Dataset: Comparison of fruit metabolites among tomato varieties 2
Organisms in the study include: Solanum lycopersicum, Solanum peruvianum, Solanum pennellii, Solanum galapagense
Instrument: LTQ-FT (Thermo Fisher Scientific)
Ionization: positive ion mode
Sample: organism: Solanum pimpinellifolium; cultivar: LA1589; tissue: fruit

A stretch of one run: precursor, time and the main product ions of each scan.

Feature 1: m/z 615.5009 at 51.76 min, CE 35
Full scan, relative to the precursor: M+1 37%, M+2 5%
243.063:4 261.259:4 317.311:5 325.309:4 335.346:7 337.302:12 339.326:5 343.314:3 351.330:4 385.287:3 399.319:4 403.394:4 415.371:4 457.537:4 477.413:4 489.474:6 491.446:10 503.431:9 505.489:13 517.354:12 523.465:35 531.403:10 541.513:25 545.384:5 557.618:4 559.466:9 579.506:4 597.435:100

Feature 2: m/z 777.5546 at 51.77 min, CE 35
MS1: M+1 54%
263.100:12 333.288:4 373.385:5 385.216:5 405.444:8 433.180:6 441.195:8 445.363:5 454.465:6 469.323:14 479.432:7 489.913:47 495.508:8 497.318:6 509.533:16 553.358:12 554.143:45 592.309:9 609.460:5 615.516:100 636.575:8 649.256:8 655.836:6 687.798:7 705.431:23 723.503:10 741.104:8 759.391:43

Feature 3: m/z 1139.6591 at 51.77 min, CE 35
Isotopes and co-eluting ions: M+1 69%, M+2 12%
1010.526:3 1053.517:3 1081.572:100 1082.587:2 1111.549:3 1121.584:42

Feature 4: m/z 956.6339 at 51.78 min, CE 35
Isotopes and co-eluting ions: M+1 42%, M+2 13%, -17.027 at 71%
405.281:7 416.312:16 417.261:3 433.660:26 530.720:6 555.401:8 581.011:6 585.774:15 597.567:51 600.820:14 615.357:100 616.034:9 630.588:7 826.449:15 832.377:13 881.170:3 891.456:7 905.914:22 937.763:7

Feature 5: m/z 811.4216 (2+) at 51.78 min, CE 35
308.242:3 456.158:3 666.175:11 666.986:7 680.279:47 680.976:24 682.857:2 722.830:15 723.556:7 727.971:6 736.748:100 737.450:34 788.323:17 789.118:11 793.246:3 793.942:9 802.162:4 995.547:4 1065.529:5 1066.485:7 1067.540:2 1164.613:10 1165.549:18 1166.592:7 1221.448:4 1222.553:7 1223.525:3 1359.636:2

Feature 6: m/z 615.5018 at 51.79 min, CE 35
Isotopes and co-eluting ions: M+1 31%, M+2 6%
261.240:6 267.200:3 317.300:5 335.372:9 337.331:9 339.327:6 371.417:4 385.470:4 399.401:3 407.338:4 449.362:3 459.412:3 461.411:4 475.312:5 489.422:8 491.269:8 503.548:6 505.494:15 513.469:3 517.410:8 519.380:4 523.501:31 531.529:13 541.433:18 545.459:8 559.500:7 579.471:4 597.462:100

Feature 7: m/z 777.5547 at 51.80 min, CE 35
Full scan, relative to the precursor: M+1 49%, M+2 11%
377.357:12 405.348:10 481.186:9 489.660:39 547.250:6 553.975:26 577.064:9 590.229:23 597.400:6 605.243:7 615.363:100 622.885:8 628.246:24 637.150:8 649.314:20 657.349:29 677.295:7 681.341:14 691.725:9 699.585:6 705.571:10 716.135:11 723.592:16 729.837:17 733.514:22 741.362:40 741.985:8 759.503:47

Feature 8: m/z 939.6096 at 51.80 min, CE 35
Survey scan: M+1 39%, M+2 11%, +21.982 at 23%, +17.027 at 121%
354.072:75 430.903:13 541.493:71 570.569:17 591.066:83 594.857:15 611.619:44 615.198:23 661.357:45 686.813:11 771.600:13 824.049:100 824.863:22 825.591:57 837.315:95 851.234:27 870.498:34 880.021:71 893.243:91 895.145:36

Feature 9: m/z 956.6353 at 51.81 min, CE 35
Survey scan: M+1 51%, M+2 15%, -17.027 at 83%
348.902:41 393.280:14 463.475:27 495.331:17 506.047:23 523.574:6 543.554:30 583.775:17 586.521:10 597.450:21 608.177:12 608.878:7 615.496:100 632.526:41 642.388:52 759.531:22 862.431:9 895.934:76 905.096:8 906.979:23 938.650:21

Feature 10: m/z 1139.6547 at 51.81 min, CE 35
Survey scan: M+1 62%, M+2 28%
1010.542:6 1053.537:2 1081.536:100 1082.588:3 1111.618:3 1121.584:38

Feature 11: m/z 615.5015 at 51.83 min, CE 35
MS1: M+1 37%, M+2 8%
261.278:4 317.351:5 335.283:6 337.252:7 339.297:5 357.414:4 379.358:3 385.302:4 417.509:4 431.328:4 435.323:4 445.388:4 459.256:4 461.271:6 473.378:4 475.356:4 489.341:5 491.411:5 503.466:7 505.400:15 517.331:11 523.476:35 531.373:11 541.550:18 545.497:6 559.391:8 579.662:4 597.433:100

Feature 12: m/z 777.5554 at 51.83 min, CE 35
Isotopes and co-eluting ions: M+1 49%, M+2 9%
285.165:3 401.329:8 423.348:6 440.820:8 479.291:13 489.868:6 498.236:4 516.484:2 521.719:8 529.384:3 553.700:14 579.137:4 597.555:3 600.299:3 614.594:14 615.558:100 621.507:3 637.188:10 649.270:17 664.517:2 665.878:3 667.603:4 702.654:15 705.536:20 726.248:6 741.416:9 759.567:17 768.118:10
